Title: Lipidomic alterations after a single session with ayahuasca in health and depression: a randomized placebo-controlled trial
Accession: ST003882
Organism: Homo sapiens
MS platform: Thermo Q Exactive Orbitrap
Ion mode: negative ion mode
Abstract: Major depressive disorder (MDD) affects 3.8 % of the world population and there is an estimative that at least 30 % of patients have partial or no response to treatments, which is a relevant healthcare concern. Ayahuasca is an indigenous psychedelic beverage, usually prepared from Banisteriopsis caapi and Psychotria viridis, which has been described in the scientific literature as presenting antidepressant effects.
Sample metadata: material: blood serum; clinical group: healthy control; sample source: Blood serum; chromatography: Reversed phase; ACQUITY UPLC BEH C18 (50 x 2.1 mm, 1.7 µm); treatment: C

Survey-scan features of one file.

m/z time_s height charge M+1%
484.2647 528 2.8e5 - -
693.3016 528 2.8e5 - -
717.4628 528 2.6e5 - -
313.1653 528 2.2e5 - -
510.3539 528 1.9e5 - -
291.0078 528 1.8e5 - -
370.8692 528 1.7e5 - -
259.1554 528 1.6e5 - -
200.1738 528 1.5e5 - -
693.2473 529 3.7e5 - -
202.0294 529 2.7e5 - -
561.3253 529 1.8e5 - -
913.5576 529 1.6e5 - -
264.9465 529 1.2e5 - -
259.1187 529 1.1e5 - -
245.9972 529 1.1e5 - -
697.3272 530 3.5e5 1 48
199.0976 530 2.5e5 - -
657.3722 530 2.2e5 - -
127.0400 530 1.5e5 - -
495.3177 530 1.5e5 - -
476.9854 530 1.5e5 - -
839.5751 530 1.4e5 - -
301.1658 530 1.3e5 - -
202.9970 530 1.2e5 - -
775.6136 530 2.6e5 - -
227.1655 530 1.8e5 - -
301.0775 530 1.3e5 - -
341.1957 530 1.1e5 - -
325.3113 531 3.3e5 - -
118.9695 531 2.2e5 - -
603.3063 531 1.8e5 - -
557.3005 532 3.7e5 - -
454.2917 532 3.3e5 - -
203.0296 532 2.2e5 - -
173.0818 532 1.3e5 - -
433.2097 532 1.3e5 - -
393.1709 532 1.3e5 - -
192.1395 532 1.3e5 - -
149.0095 532 1.3e5 - -
174.9924 532 1.9e5 - -
448.9974 532 1.7e5 - -
173.1182 532 1.3e5 - -
405.2130 532 1.2e5 - -
279.0390 532 1.2e5 - -
255.1237 533 1.7e5 - -
287.0448 533 1.6e5 - -
698.3291 533 1.5e5 - -
187.1340 533 1.4e5 - -
141.0225 534 3.3e5 - -
331.1766 534 1.7e5 - -
168.0302 534 1.3e5 - -
361.2240 534 9.6e4 - -
457.9985 535 1.9e5 - -
327.2540 535 1.5e5 - -
306.0266 535 9.8e4 - -
367.3582 535 2.7e5 - -
519.3490 535 2.2e5 - -
434.8607 535 2.1e5 - -
227.1291 535 1.6e5 - -
283.1916 535 1.5e5 - -
156.0049 535 1.3e5 - -
203.9827 535 1.3e5 - -
449.0996 535 1.1e5 - -
183.0047 535 1.1e5 - -
158.9889 535 9.6e4 - -
463.3284 536 2.6e5 - -
495.3441 536 2.2e5 - -
643.3564 536 1.7e5 - -
123.9020 536 1.6e5 - -
229.1444 536 1.2e5 - -
226.1450 536 1.1e5 - -
390.9141 536 9.6e4 - -
302.9990 537 1.8e5 - -
131.0714 537 1.4e5 - -
470.3097 537 1.3e5 - -
159.1025 537 1.3e5 - -
271.2280 537 1.2e5 - -
841.5774 537 9.8e4 - -
255.9490 538 1.6e5 - -
178.1237 538 1.3e5 - -
229.1081 538 1.2e5 - -
217.0136 538 3.5e5 - -
671.2967 538 2.6e5 - -
101.0608 538 2.4e5 - -
299.1498 538 1.7e5 - -
112.0016 538 1.4e5 - -
249.1497 538 1.3e5 - -
155.1078 538 1.2e5 - -
264.9463 538 1.2e5 - -
407.1867 538 1.0e5 - -
466.3373 539 3.9e5 - -
887.5647 539 2.2e5 1 71
605.2511 539 1.7e5 - -
431.2277 539 1.6e5 - -
224.0234 539 1.5e5 - -
495.3372 540 3.2e5 - -
793.5681 540 2.1e5 - -
300.2631 540 1.5e5 - -
259.1190 540 1.4e5 - -
